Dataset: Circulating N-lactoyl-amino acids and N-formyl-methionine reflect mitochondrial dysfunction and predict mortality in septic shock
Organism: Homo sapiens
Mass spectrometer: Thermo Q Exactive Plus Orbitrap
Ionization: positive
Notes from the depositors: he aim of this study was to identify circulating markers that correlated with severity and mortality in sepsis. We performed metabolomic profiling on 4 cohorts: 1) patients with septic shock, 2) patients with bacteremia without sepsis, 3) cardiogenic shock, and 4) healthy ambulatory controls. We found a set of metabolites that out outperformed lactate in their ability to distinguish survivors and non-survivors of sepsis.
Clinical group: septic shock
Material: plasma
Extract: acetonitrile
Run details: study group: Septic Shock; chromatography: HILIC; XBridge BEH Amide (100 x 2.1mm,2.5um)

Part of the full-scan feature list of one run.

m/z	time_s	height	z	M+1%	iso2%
212.092	236	7.5e4	-	-	-
197.102	236	7.2e4	-	-	-
134.060	236	7.0e4	-	-	-
124.076	236	6.6e4	-	-	-
97.065	236	5.9e4	-	-	-
224.128	236	5.0e4	-	-	-
863.260	236	4.8e4	-	-	-
222.112	236	4.6e4	-	-	-
285.084	238	9.2e5	1	14	-
80.948	238	5.4e5	-	-	-
430.197	238	3.3e5	-	-	-
219.084	238	3.1e5	-	-	-
245.092	238	2.2e5	-	-	-
82.945	238	2.1e5	-	-	-
321.155	238	1.8e5	-	-	-
685.265	238	1.7e5	1	32	-
135.068	238	1.7e5	-	-	-
173.103	238	1.5e5	-	-	-
221.092	238	1.4e5	1	18	-
169.099	238	1.1e5	-	-	-
332.160	238	1.1e5	-	-	-
162.112	238	1.1e5	-	-	-
356.133	238	1.0e5	-	-	-
151.088	238	1.0e5	-	-	-
385.219	238	9.7e4	-	-	-
317.056	238	7.7e4	-	-	-
196.865	238	6.9e4	-	-	-
343.005	238	6.7e4	-	-	-
128.932	238	6.6e4	-	-	-
134.027	238	6.5e4	-	-	-
196.097	238	6.4e4	-	-	-
432.312	238	5.6e4	-	-	-
198.862	238	5.3e4	-	-	-
345.002	238	5.0e4	-	-	-
132.044	238	4.9e4	-	-	-
174.033	239	8.8e5	-	-	-
100.112	239	3.4e5	-	-	-
775.296	239	3.2e5	1	40	-
183.069	239	2.3e5	-	-	-
73.076	239	1.6e5	-	-	-
96.922	239	1.5e5	-	-	-
125.071	239	1.5e5	-	-	-
104.992	239	1.2e5	-	-	-
289.164	239	1.0e5	-	-	-
233.107	239	9.2e4	-	-	-
275.106	239	7.3e4	-	-	-
195.113	239	6.9e4	-	-	-
651.964	239	6.6e4	-	-	-
172.064	239	6.1e4	-	-	-
400.217	239	5.2e4	-	-	-
98.919	239	4.9e4	-	-	-
112.896	239	4.5e4	-	-	-
158.027	240	7.5e5	-	-	-
608.201	240	6.6e5	1	32	6
666.254	240	6.1e5	1	32	-
189.073	240	5.7e5	-	-	-
476.337	240	3.5e5	1	31	-
630.183	240	1.8e5	1	32	-
311.146	240	1.7e5	-	-	-
639.190	240	1.6e5	-	-	-
217.068	240	1.5e5	-	-	-
252.196	240	1.5e5	2	28	-
181.086	240	1.3e5	-	-	-
374.253	240	9.2e4	-	-	-
542.289	240	8.8e4	-	-	-
176.037	240	7.1e4	-	-	-
172.064	240	5.6e4	-	-	-
405.173	240	4.6e4	-	-	-
86.096	241	9.3e5	-	-	-
146.060	241	2.9e5	-	-	-
522.154	241	2.2e5	-	-	-
244.154	241	1.6e5	-	-	-
392.155	241	7.1e4	-	-	-
205.050	241	4.8e4	-	-	-
428.300	243	2.6e5	1	25	-
307.019	243	1.0e5	-	-	-
117.113	243	1.0e5	-	-	-
153.090	243	6.9e4	-	-	-
536.250	243	6.3e4	-	-	-
309.016	243	5.2e4	-	-	-
255.054	244	4.7e5	-	-	-
132.081	244	3.5e5	-	-	-
130.065	244	2.6e5	-	-	-
576.223	244	2.4e5	1	35	-
409.186	244	2.1e5	-	-	-
206.095	244	1.5e5	-	-	-
265.035	244	1.2e5	-	-	-
817.339	244	1.2e5	1	58	-
475.133	244	1.1e5	-	-	-
117.057	244	9.6e4	-	-	-
670.405	244	8.9e4	-	-	-
143.073	244	7.5e4	-	-	-
189.067	244	6.7e4	-	-	-
218.092	244	6.6e4	-	-	-
219.076	244	6.1e4	-	-	-
115.054	244	5.7e4	-	-	-
395.195	244	4.6e4	-	-	-
146.060	245	7.5e5	1	11	-
94.065	245	3.2e5	-	-	-
734.226	245	2.5e5	1	26	-
